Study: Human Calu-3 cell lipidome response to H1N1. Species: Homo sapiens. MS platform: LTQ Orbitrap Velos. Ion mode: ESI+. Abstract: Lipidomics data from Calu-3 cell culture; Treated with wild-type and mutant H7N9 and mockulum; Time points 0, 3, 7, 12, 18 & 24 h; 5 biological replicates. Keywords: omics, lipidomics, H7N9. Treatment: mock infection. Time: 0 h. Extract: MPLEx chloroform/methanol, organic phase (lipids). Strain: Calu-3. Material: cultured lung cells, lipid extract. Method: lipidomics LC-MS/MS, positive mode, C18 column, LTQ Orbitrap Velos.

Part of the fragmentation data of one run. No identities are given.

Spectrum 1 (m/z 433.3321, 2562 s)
179.1716;19.0 193.1101;16.8 212.8112;16.5 275.0668;20.9 289.1785;17.7 291.1595;61.6 293.2009;12.5 307.2705;18.4 321.0716;100.0 321.8590;43.6 322.8970;75.9 323.8476;26.3 335.1774;49.4 351.3538;14.8 356.2390;21.9 367.3870;13.7 391.4241;40.7 415.8236;41.4

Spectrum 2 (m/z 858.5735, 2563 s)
184.0310;73.5 283.0021;46.2 284.1562;10.7 576.4528;15.9 597.5725;26.5 598.5370;100.0 602.5622;9.2 673.6682;42.8 674.6453;8.9 771.6444;21.3 798.5892;11.4 799.6467;36.7 800.5432;14.7 808.2949;8.2 813.6550;8.1 840.7217;43.1 841.6476;23.6 858.5686;80.1

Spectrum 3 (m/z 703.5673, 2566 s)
183.9881;100.0 185.0122;20.2 185.9930;12.0 420.3444;5.0 448.4521;4.7 518.4098;5.1 534.4410;3.3 620.6730;3.6 629.9048;9.4 642.3933;3.3 643.4622;4.5 644.4296;7.0 659.1179;3.4 668.7065;3.5 685.5843;10.4 686.5833;23.8 687.7019;11.5 695.6211;8.4

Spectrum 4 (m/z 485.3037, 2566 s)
136.8258;89.1 233.9078;76.6 283.8391;79.6 302.9425;81.6 305.3309;84.7 347.7685;100.0 350.3562;70.8 438.2738;75.7 469.5032;75.7

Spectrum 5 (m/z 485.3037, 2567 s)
263.0074;19.4 267.1976;40.1 275.1736;22.8 352.0166;24.3 354.1890;47.9 382.8684;19.6 410.3258;20.0 425.4259;35.3 427.5108;32.5 429.1050;38.8 430.2503;51.9 431.4034;38.6 443.3726;31.5 458.3531;26.4 466.3785;25.7 467.3161;100.0 468.2650;50.3 476.9055;65.7

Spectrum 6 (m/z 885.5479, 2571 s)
184.0731;90.9 185.0768;9.8 203.0522;3.3 283.0187;100.0 284.0219;30.8 285.0230;15.5 313.2734;3.3 341.2452;3.2 369.2772;3.3 540.4750;13.6 602.5220;4.0 603.5242;18.4 625.5095;8.0 664.4675;6.8

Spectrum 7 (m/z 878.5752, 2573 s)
287.1148;10.3 485.1716;5.4 620.5046;8.9 668.5973;9.8 720.5039;6.0 732.9706;8.4 780.6276;5.9 790.4292;6.9 791.5103;46.5 793.6215;96.6 819.7629;30.1 821.8932;13.4 835.2739;10.6 859.2906;4.9 860.9668;12.5 861.5920;8.2 869.4578;5.2 878.5739;100.0

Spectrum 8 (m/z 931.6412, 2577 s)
287.0124;100.0 287.9799;10.0 405.3067;3.3 487.2954;3.0 601.3799;3.2 642.4476;4.7 647.0726;3.4 649.3782;11.8 671.4597;19.6 689.5382;3.1 723.7954;6.2 769.4456;5.1 872.5438;3.4 875.3846;3.1 888.6465;4.8 913.6707;18.8 914.6091;5.3

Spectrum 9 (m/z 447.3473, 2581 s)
85.1091;8.3 99.0945;8.9 141.0563;48.2 289.0721;100.0 307.2232;14.7

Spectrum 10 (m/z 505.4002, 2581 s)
205.1361;3.8 220.9245;24.7 318.9720;5.7 417.2656;13.4 431.1737;15.0 447.4284;9.7 484.6999;20.6 487.4951;100.0 496.5173;45.1

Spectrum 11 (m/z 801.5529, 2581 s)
184.0312;51.5 203.0631;17.6 219.0947;67.9 219.7888;31.6 284.0943;13.8 448.0305;13.8 502.3431;27.5 526.1436;17.4 587.6163;22.6 680.5261;13.0 716.5533;12.5 724.4607;12.7 738.1306;26.4 742.3667;37.1 745.5031;33.7 765.7521;20.4 783.5576;100.0 784.4653;56.0

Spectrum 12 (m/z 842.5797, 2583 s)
130.9095;3.2 184.0730;100.0 231.9683;3.6 238.7275;4.6 240.9906;3.5 262.2530;27.1 264.2694;8.8 361.2165;3.9 393.4388;4.3 463.2203;6.1 506.3677;3.8 532.5659;4.2 767.7331;4.0 796.5539;4.8
